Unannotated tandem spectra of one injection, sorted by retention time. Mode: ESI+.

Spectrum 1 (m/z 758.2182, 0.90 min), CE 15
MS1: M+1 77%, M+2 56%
strong (>30%): 281.0515 341.0170
medium (5-30%): 147.0657 207.0326 221.0850 222.0860 266.9989 282.0523 283.0476 326.9661 343.0136 355.0690 415.0366 416.0345 429.0873 430.0887 503.1055 758.2160

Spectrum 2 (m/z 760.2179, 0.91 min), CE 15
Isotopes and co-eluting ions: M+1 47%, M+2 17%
strong (>30%): 147.0641 147.0678 207.0328 221.0856 281.0482 281.0552 282.0505 283.0498 341.0175 342.0158 343.0194
medium (5-30%): 208.0323 266.9983 326.9656 343.0089 415.0348 417.0360 430.0907

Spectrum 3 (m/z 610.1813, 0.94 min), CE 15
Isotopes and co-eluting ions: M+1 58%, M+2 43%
strong (>30%): 221.0852 266.9977 281.0503 355.0680 356.0694
medium (5-30%): 147.0677 207.0325 222.0861 265.0192 267.9966 268.0023 268.9918 282.0475 282.0540 326.9642 357.0664 400.9821 401.9805

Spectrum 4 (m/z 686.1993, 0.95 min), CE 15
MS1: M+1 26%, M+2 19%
strong (>30%): 207.0322 221.0844 341.0176 342.0163 343.0143 355.0698 431.0860
medium (5-30%): 148.0691 209.0303 266.9944 268.0009 281.0501 282.0471 283.0515 356.0747 401.9835 402.9846 430.0867

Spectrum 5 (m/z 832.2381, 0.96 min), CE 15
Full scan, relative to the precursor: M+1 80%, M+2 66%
strong (>30%): 147.0665 221.0849 266.9970 281.0505 355.0689
medium (5-30%): 207.0296 207.0352 222.0866 267.9967 282.0536 326.9649 341.0161 356.0659 356.0735 357.0677 400.9810 415.0371 416.0322

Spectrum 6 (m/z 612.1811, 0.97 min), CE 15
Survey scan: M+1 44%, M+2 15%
strong (>30%): 223.0799 266.9990 267.9985 355.0723 356.0681 357.0659
medium (5-30%): 147.0634 221.0803 266.9919 268.9980 281.0479 282.0531 283.0529 328.9645 355.0652 401.9857 402.9783 415.0345

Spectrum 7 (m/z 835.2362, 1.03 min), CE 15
strong (>30%): 207.0313 221.0840 281.0511 355.0715 356.0763 358.0645
medium (5-30%): 147.0671 148.0684 166.8955 223.0806 266.9971 268.9967 283.0439 283.0519 327.9674 356.0640 627.9683 835.2311

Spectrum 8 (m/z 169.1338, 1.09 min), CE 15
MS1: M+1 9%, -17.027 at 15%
strong (>30%): 121.0770 122.0263 124.9626 132.0779 134.0963 142.0514 159.0869

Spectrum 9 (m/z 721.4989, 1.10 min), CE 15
strong (>30%): 112.8968 148.1537 545.7488 553.4355 618.8775 721.5088
medium (5-30%): 114.8923 252.0549 255.2375 271.1234 368.1806 371.2312 399.0292 399.3470 589.6273 642.6082 693.5983 695.6022

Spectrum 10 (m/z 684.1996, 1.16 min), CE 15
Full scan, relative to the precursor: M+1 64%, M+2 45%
strong (>30%): 207.0325 221.0841 341.0176 355.0697 429.0883
medium (5-30%): 147.0661 222.0847 266.9986 281.0461 281.0528 324.9844 342.0188 343.0136 356.0693 357.0695 400.9826 430.0888 684.2058

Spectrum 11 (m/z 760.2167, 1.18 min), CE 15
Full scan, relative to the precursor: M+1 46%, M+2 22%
strong (>30%): 147.0665 207.0305 221.0816 281.0515 282.0511 283.0497 341.0165
medium (5-30%): 148.0644 207.0370 265.0206 283.0427 328.9633 342.0217 343.0145 355.0692 356.0712 415.0332 429.0913

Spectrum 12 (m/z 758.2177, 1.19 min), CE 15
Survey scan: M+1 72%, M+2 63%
strong (>30%): 147.0667 281.0500 341.0176
medium (5-30%): 207.0322 221.0843 222.0887 281.0563 282.0499 283.0483 299.0597 326.9673 342.0184 343.0131 355.0696 415.0361 416.0371 429.0855 503.1052

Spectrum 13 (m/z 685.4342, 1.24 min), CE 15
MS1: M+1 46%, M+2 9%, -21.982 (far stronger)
strong (>30%): 685.4336
medium (5-30%): 341.0172
weak (<5%): 147.0657 207.0314 208.0314 221.0852 222.0848 267.0004 281.0499 324.9919 342.0174 343.0140 355.0676 356.0629 400.9829 429.0881 430.0906 431.0801

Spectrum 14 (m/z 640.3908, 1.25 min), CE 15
strong (>30%): 339.0280 527.1834 583.2460
medium (5-30%): 147.1172 202.1080 216.1230 283.2603 337.0238 338.0279 394.0906 395.0880 526.1849 528.1858 582.2431 584.2445 584.2579 640.3823 640.3980

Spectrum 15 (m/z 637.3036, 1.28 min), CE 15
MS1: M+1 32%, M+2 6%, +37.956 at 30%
strong (>30%): 337.0232 525.1787 581.2411 637.3033
medium (5-30%): 147.1172 393.0857 469.1163 526.1821 582.2447
weak (<5%): 141.0703 163.0152 239.0481 338.0276 394.0897 413.0538 470.1197 527.1857 583.2473

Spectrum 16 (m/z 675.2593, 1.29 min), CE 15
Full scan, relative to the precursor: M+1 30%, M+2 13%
strong (>30%): 210.0877 675.2597
medium (5-30%): 127.0512 165.0484 304.1676 343.0750 371.1072 513.2431
weak (<5%): 182.0563 211.0877 283.2607 371.0975 372.1050 409.1664 514.2425 514.2533 581.2487 637.3027

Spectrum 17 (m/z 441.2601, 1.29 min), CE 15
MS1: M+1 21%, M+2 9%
strong (>30%): 105.0691 107.0846 119.0871 132.0806 134.0966 148.1154 151.0766 165.0500 170.0540 202.1062 216.1171 226.1198 256.1717 264.2672 308.2980 341.3193 424.3604 441.2597

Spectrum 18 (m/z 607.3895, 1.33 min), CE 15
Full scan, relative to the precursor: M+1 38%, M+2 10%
strong (>30%): 221.0844 266.9973 281.0502 355.0694 495.2653
medium (5-30%): 147.0658 165.0475 309.2765 311.2906 311.2981 327.0765 356.0683 383.1421 400.9784 439.2038 440.2056 496.2684 551.3347

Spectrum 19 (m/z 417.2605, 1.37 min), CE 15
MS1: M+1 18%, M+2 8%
strong (>30%): 417.2604
medium (5-30%): 119.0858
weak (<5%): 120.0900

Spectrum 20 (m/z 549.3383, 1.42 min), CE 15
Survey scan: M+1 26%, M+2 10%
strong (>30%): 549.3384

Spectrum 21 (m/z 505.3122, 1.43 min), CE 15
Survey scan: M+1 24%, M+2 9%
strong (>30%): 505.3123

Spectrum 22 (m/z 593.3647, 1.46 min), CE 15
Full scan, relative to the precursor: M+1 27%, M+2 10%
strong (>30%): 593.3652

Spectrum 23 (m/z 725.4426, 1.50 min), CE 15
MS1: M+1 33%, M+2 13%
strong (>30%): 725.4429

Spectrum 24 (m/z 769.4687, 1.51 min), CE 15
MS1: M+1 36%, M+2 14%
strong (>30%): 769.4687

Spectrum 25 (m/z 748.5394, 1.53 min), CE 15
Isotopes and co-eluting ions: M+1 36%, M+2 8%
strong (>30%): 748.5391
medium (5-30%): 133.0859 177.1133 731.5117 731.5292 732.5131
weak (<5%): 117.0896 117.0938 175.0990 178.1138 221.1436 273.2395 397.2413 477.3369 577.2593 591.3542 732.4976 733.5228

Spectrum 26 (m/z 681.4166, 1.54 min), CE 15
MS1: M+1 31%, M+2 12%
strong (>30%): 681.4166
medium (5-30%): 341.0154
weak (<5%): 133.0822 133.0876 147.0638 147.0690 149.0443 207.0306 207.0369 221.0846 266.9954 281.0515 324.9840 342.0199 355.0677 429.0884 495.2664 672.9759

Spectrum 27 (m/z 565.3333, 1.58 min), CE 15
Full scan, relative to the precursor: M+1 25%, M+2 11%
strong (>30%): 565.3340
weak (<5%): 565.2638 565.3696

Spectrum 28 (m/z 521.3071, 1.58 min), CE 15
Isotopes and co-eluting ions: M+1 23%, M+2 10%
strong (>30%): 521.3075
weak (<5%): 217.1120 385.2896 483.2806

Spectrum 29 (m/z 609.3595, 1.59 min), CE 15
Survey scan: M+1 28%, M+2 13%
strong (>30%): 609.3591
medium (5-30%): 266.9983 281.0511 355.0689
weak (<5%): 141.8962 147.0661 207.0326 221.0847 222.0826 250.9703 265.0183 268.0001 282.0497 356.0724 357.0675 400.9804 400.9904 401.9833

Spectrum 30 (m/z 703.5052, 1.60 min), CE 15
strong (>30%): 102.0697 131.0707 133.0853 177.1122 177.1172 353.2118 667.8843 669.4615 687.4830 703.5045
medium (5-30%): 257.1143 351.2212 425.2258 653.0570 671.9946 687.4957 688.4923 701.9294

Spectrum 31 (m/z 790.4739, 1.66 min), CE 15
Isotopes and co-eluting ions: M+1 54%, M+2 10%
strong (>30%): 184.0736
medium (5-30%): 125.0004 790.4677 790.4857
weak (<5%): 185.0768 669.4763 669.4903

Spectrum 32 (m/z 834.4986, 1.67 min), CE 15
strong (>30%): 184.0738
medium (5-30%): 125.0003 185.0767

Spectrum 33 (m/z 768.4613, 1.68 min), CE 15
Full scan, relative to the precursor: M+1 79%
strong (>30%): 184.0731 645.4828
medium (5-30%): 125.0003 185.0783 623.4998 646.4885 647.4954 768.4653
weak (<5%): 146.9832 186.0789 624.5063 644.4719

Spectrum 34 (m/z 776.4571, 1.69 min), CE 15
strong (>30%): 184.0736
medium (5-30%): 125.0007

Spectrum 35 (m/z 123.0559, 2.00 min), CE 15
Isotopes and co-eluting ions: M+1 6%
strong (>30%): 123.0556
weak (<5%): 103.1168 105.0427 105.0474 106.0300 107.8845 109.0773 110.1068 111.0938 112.0683 115.1326 118.1490 119.0019 121.0391 121.0425

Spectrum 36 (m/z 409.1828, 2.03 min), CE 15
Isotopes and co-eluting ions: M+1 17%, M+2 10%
strong (>30%): 409.1815
weak (<5%): 105.0703 121.0915 128.1342 133.1047 145.1003 161.1295 171.0854 209.1330 224.1959 242.1983 253.8770 265.2128 280.3208 308.0594 353.2447 367.0954 384.0977

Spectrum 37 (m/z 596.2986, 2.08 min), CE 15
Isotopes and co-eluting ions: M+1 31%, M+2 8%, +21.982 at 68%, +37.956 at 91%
strong (>30%): 185.0985 552.3064
medium (5-30%): 126.0253 127.0326 186.1039 196.1430 198.1064 201.1026 210.1070 210.1590 211.1143 212.1204 236.1764 278.1870 354.1865 553.3091 554.3151 596.3008

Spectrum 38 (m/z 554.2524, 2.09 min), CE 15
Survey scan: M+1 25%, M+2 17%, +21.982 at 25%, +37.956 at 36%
strong (>30%): 536.2385 554.2503
medium (5-30%): 163.9760 500.2137 518.2311 519.2306 537.2454
weak (<5%): 184.0723 186.1036 344.9189 381.1314 429.2269 488.2163 501.2166 518.2466 520.2334 537.2314 538.2421

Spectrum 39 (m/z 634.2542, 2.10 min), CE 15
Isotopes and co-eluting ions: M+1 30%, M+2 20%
strong (>30%): 547.1858 634.2553
medium (5-30%): 531.1898 548.1806 548.1935 549.1821 549.1954 581.2392
weak (<5%): 525.1803 532.1898 532.1980 550.1842 560.2646 575.1755 576.2342

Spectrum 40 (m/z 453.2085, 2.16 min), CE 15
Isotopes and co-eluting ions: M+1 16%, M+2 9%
strong (>30%): 453.2083
weak (<5%): 155.0444 223.1552 256.9533 298.2077 313.2744 355.2179 408.2961 434.1583 438.3693 443.6819

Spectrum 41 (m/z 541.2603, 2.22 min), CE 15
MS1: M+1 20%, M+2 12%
strong (>30%): 541.2610
weak (<5%): 125.0009 127.0713 184.0732 286.9200

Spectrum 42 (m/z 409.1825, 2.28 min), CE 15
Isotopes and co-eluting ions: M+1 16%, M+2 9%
strong (>30%): 409.1829
weak (<5%): 119.0849 123.0801 130.0790 137.0415 163.1129 175.1493 197.1341 199.1496 244.0551 250.1668 251.0675 264.2053 285.1458 286.8786 328.9320 366.6725 384.3711

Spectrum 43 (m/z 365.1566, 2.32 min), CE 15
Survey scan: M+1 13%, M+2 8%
strong (>30%): 365.1565
medium (5-30%): 147.1196 183.1194 190.2224 199.1448 208.0915 223.1499 231.0707 307.2651 309.2739 310.2849 326.9657 329.2133 348.2718
weak (<5%): 255.1167 266.2813 296.9202 315.2032

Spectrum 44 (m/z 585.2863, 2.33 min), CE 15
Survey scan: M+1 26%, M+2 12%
strong (>30%): 585.2870

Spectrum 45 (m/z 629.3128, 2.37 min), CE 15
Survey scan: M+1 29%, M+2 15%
strong (>30%): 629.3126

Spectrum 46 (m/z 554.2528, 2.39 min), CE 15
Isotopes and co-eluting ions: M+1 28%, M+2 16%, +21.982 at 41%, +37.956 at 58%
strong (>30%): 429.2379 500.2145 500.2236 518.2294 536.2404 554.2487
medium (5-30%): 163.9769 411.2264 411.2350 412.2370 430.2445 501.2269 502.2122 502.2277 519.2352 537.2455
weak (<5%): 412.2294 538.2408

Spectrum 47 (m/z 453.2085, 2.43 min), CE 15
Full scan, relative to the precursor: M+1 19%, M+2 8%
strong (>30%): 453.2080
weak (<5%): 144.0926 155.1431 164.9793 169.1010 199.1447 204.0640 242.1250 251.1506 265.1221 313.6665 321.2033 336.7565 354.6676 380.2551 436.3927 437.2757 440.1936

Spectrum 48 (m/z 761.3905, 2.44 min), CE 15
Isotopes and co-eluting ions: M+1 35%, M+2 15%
strong (>30%): 184.0739 761.3895
medium (5-30%): 125.0000 185.0776 281.0526 623.5024
weak (<5%): 147.0642 185.0714 207.0355 221.0876 282.0509 283.0480 341.0143 343.0181 621.4829 759.5665

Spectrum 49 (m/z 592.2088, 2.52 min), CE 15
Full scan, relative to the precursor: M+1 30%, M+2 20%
strong (>30%): 592.2094
weak (<5%): 127.0336 185.0949 185.0996 196.1466 198.1065 201.1039 210.1056 210.1619 211.1102 211.1159 212.1251 278.1817 278.1870 552.3007 552.3141 554.2433

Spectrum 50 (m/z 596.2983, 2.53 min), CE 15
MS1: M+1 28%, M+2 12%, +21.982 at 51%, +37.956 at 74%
strong (>30%): 185.0981 198.1061 552.3090
medium (5-30%): 126.0255 127.0336 137.0705 151.0874 186.1027 196.1445 210.1072 211.1134 212.1212 236.1752 278.1866 312.1744 384.1946 553.3080 596.2961

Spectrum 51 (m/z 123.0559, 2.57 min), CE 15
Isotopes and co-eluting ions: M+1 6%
strong (>30%): 123.0558
medium (5-30%): 106.0311 110.0573
weak (<5%): 107.0606

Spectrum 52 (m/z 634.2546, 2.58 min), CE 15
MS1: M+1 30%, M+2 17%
strong (>30%): 547.1847 634.2556
medium (5-30%): 531.1925 532.1949 548.1817 548.1947 549.1808 576.2239 576.2354 581.2413
weak (<5%): 531.1807 533.1958 549.1931 550.1853 560.2671 561.2632 577.2289 577.2448

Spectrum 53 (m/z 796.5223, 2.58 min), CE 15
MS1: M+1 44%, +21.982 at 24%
strong (>30%): 737.4464 796.5207
medium (5-30%): 184.0745 576.2299 592.2065 738.4514 739.4421 739.4598 739.4767 740.4557
weak (<5%): 162.9568 185.0746 575.4965 576.2461 577.2385 614.4623 666.1298 738.4723

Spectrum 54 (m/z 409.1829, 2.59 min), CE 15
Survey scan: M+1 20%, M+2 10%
strong (>30%): 409.1816
weak (<5%): 119.0913 126.0253 129.0696 131.0851 135.1182 144.0787 145.1062 157.0997 185.1324 202.1272 220.1010 221.1336 227.1851 327.0833 374.2740 391.1830 394.2754

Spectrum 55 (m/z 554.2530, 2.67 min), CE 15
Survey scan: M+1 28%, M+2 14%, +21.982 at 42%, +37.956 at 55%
strong (>30%): 411.2268 429.2393 500.2187 518.2309 536.2427 537.2458 554.2455 554.2582
medium (5-30%): 163.9789 411.2347 430.2427 501.2238 519.2299 519.2409 520.2258 520.2391 536.2286 538.2383

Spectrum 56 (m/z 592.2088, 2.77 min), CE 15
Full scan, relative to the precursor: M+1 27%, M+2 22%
strong (>30%): 592.2092
weak (<5%): 185.0974 185.1021 198.1068 210.1067 211.1099 417.2599 552.3076

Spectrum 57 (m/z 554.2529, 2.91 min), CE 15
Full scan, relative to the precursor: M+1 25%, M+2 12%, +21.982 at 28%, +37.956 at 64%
strong (>30%): 429.2387 500.2184 518.2310 536.2398 554.2495
medium (5-30%): 163.9780 411.2299 412.2285 430.2434 501.2229 519.2355 520.2324 537.2430 538.2362
weak (<5%): 431.2382 501.2079 502.2155 538.2481

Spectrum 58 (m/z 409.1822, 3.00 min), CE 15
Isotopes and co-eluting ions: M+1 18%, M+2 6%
strong (>30%): 409.1814
weak (<5%): 119.0851 124.1357 135.1192 145.1008 155.0861 170.1042 182.0970 183.0498 183.1165 199.1463 218.1974 284.1633 343.1984 351.2085 351.2231 369.7939 400.9888

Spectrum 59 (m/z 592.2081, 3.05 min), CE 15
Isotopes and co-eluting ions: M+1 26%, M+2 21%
strong (>30%): 592.2085
weak (<5%): 185.0950 185.1004 552.3043 552.3168 554.2426

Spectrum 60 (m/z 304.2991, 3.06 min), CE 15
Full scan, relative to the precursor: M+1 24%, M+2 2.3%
strong (>30%): 210.8367 212.2360 212.2408 304.2984
medium (5-30%): 192.9792 197.0966 206.1171 213.2363 213.2452 214.1021 244.1321 250.9706 290.1661
weak (<5%): 131.0879 135.1218 188.1425 203.0865 245.1593

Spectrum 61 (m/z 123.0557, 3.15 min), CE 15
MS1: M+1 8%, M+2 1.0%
strong (>30%): 123.0565
weak (<5%): 105.5723 106.0277 109.0750

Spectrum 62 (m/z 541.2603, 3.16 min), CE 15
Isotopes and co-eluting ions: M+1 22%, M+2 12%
strong (>30%): 184.0735 541.2608
medium (5-30%): 104.1078 125.0005 483.2454 485.2598
weak (<5%): 185.0776 526.3269

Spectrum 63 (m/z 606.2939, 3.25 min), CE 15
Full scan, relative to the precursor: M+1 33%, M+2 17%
strong (>30%): 104.1072 547.2209
medium (5-30%): 221.0830 266.9977 281.0523 355.0662 355.0778 548.2247 549.2183 606.2949
weak (<5%): 147.0632 179.9556 395.9155 439.1965 495.2703 534.2997 549.2319

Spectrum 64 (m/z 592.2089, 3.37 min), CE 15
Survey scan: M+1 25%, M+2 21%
strong (>30%): 592.2092
weak (<5%): 104.1077 185.1000 459.2405 518.2267 532.2438 532.2561 533.2555 550.2990 552.3140 554.2500

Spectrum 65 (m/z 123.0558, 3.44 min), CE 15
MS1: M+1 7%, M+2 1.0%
strong (>30%): 123.0552
medium (5-30%): 110.0792 114.6635

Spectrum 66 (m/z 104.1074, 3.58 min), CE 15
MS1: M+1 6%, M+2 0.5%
strong (>30%): 104.1077

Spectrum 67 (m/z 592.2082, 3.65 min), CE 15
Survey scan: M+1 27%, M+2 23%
strong (>30%): 592.2089
weak (<5%): 104.1068 146.9820 162.9490 185.0979 459.2433 460.2458 475.2227 478.2556 518.3170 518.3291 519.3195 532.2452 533.2589 534.2861 550.2941 552.3073 554.2445

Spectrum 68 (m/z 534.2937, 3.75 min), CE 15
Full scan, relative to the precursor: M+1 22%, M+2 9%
strong (>30%): 104.1074 475.2204 534.2935
medium (5-30%): 105.1107 148.0037 281.0516 395.2544 476.2224 477.2280 484.2506 502.2613 520.2654
weak (<5%): 147.0638 147.0690 184.0723 326.9650 413.2642 477.2166

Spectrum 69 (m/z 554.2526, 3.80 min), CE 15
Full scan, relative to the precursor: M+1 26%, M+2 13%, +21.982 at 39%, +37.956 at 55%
strong (>30%): 429.2365 499.2205 500.2187 518.2311 536.2394 554.2499
medium (5-30%): 104.1079 411.2301 429.2453 430.2382 430.2471 500.2067 501.2091 501.2244 519.2310 520.2329 537.2402 538.2405

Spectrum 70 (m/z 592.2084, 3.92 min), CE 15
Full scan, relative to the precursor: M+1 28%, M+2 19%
strong (>30%): 592.2092
weak (<5%): 104.1085 126.0252 160.1329 185.0952 185.0993 278.1780 491.2194 518.3293 534.2933 550.2941 552.2985 554.2463

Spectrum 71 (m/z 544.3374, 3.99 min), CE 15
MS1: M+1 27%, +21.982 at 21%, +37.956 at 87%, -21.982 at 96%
strong (>30%): 104.1077 184.0739 485.2623 487.2774
medium (5-30%): 125.0008 146.9814 185.0763 339.2910 341.3038 484.2524 486.2669 488.2824 544.3365
weak (<5%): 105.1112 106.9332 166.0636 526.3274 527.3339

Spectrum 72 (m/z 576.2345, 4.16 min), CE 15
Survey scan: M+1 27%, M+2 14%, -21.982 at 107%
strong (>30%): 576.2346
weak (<5%): 104.1068 521.2106

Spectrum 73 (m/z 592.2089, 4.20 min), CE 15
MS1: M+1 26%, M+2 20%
strong (>30%): 592.2090
weak (<5%): 104.1089 185.1008 532.2493 533.2544 552.3055

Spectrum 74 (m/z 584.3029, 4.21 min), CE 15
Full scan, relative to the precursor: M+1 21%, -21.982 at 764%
strong (>30%): 104.1079 524.2249 525.2233 525.2366 584.3058
medium (5-30%): 105.1108 184.0747 225.0171 483.2265 499.1994 499.2213 500.2066 525.1849 526.2214 526.2366 527.2073 527.2261 527.2560

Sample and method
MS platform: Waters SYNAPT G2-S
